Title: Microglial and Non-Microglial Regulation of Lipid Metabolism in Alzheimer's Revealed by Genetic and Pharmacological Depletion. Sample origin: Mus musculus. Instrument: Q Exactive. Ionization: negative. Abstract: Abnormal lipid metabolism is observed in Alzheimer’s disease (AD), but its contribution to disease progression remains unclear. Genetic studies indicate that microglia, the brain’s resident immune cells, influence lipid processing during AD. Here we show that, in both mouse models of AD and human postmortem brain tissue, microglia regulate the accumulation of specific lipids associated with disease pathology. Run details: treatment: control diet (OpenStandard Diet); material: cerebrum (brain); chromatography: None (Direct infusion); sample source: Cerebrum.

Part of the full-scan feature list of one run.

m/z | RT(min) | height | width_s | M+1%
718.440 | 3.77 | 1.2e4 | 10 | -
673.392 | 3.84 | 1.5e4 | 5 | -
678.906 | 3.84 | 1.2e4 | 3 | -
720.469 | 3.84 | 1.1e4 | 6 | -
600.704 | 3.84 | 1.0e4 | 4 | -
818.433 | 3.84 | 1.0e4 | 4 | -
756.952 | 3.84 | 9.5e3 | 5 | -
775.545 | 3.84 | 5.1e4 | 3 | -
659.547 | 3.84 | 4.7e4 | 4 | -
934.940 | 3.84 | 3.5e4 | 4 | -
778.556 | 3.84 | 3.2e4 | 6 | 46
942.805 | 3.84 | 2.9e4 | 5 | -
933.919 | 3.84 | 2.0e4 | 6 | -
792.542 | 3.84 | 2.0e4 | 5 | -
832.605 | 3.84 | 1.9e4 | 3 | -
791.933 | 3.84 | 1.8e4 | 4 | -
749.530 | 3.84 | 1.7e4 | 4 | -
967.921 | 3.84 | 1.7e4 | 4 | -
797.546 | 3.84 | 1.7e4 | 3 | -
983.917 | 3.84 | 1.7e4 | 5 | -
586.495 | 3.84 | 1.6e4 | 5 | -
818.528 | 3.84 | 1.6e4 | 5 | -
826.513 | 3.84 | 1.6e4 | 8 | -
740.959 | 3.84 | 1.5e4 | 4 | -
975.831 | 3.84 | 1.4e4 | 3 | -
825.452 | 3.84 | 1.3e4 | 10 | -
813.546 | 3.84 | 1.3e4 | 2 | -
831.534 | 3.84 | 1.3e4 | 7 | -
840.952 | 3.84 | 1.3e4 | 4 | -
852.953 | 3.84 | 1.3e4 | 2 | -
657.532 | 3.84 | 1.2e4 | 2 | -
598.495 | 3.84 | 1.1e4 | 5 | -
877.937 | 3.84 | 1.1e4 | 4 | -
739.507 | 3.85 | 1.5e4 | 5 | -
774.525 | 3.85 | 1.5e4 | 4 | -
575.465 | 3.85 | 1.4e4 | 7 | -
805.470 | 3.85 | 1.4e4 | 2 | -
808.946 | 3.85 | 1.3e4 | 18 | -
855.498 | 3.85 | 1.3e4 | 9 | -
658.937 | 3.85 | 1.2e4 | 3 | -
625.292 | 3.85 | 1.1e4 | 5 | -
749.992 | 3.86 | 2.2e4 | 5 | -
760.484 | 3.86 | 1.7e4 | 4 | -
878.929 | 3.86 | 1.3e4 | 9 | -
862.650 | 3.86 | 1.2e4 | 5 | 105
752.959 | 3.86 | 9.9e3 | 5 | -
702.962 | 3.87 | 1.9e4 | 10 | -
747.977 | 3.87 | 1.6e4 | 3 | -
823.578 | 3.87 | 1.5e4 | 6 | -
807.534 | 3.90 | 1.3e4 | 8 | -
642.961 | 3.91 | 1.2e4 | 7 | -
624.299 | 3.91 | 1.1e4 | 4 | -
857.928 | 3.91 | 1.1e4 | 6 | -
810.435 | 3.91 | 9.7e3 | 8 | -
595.231 | 3.91 | 9.5e3 | 3 | -
836.844 | 3.91 | 8.8e3 | 3 | -
622.956 | 3.91 | 9.0e3 | 4 | -
841.499 | 3.94 | 8.8e3 | 3 | -
754.955 | 3.96 | 1.2e4 | 7 | -
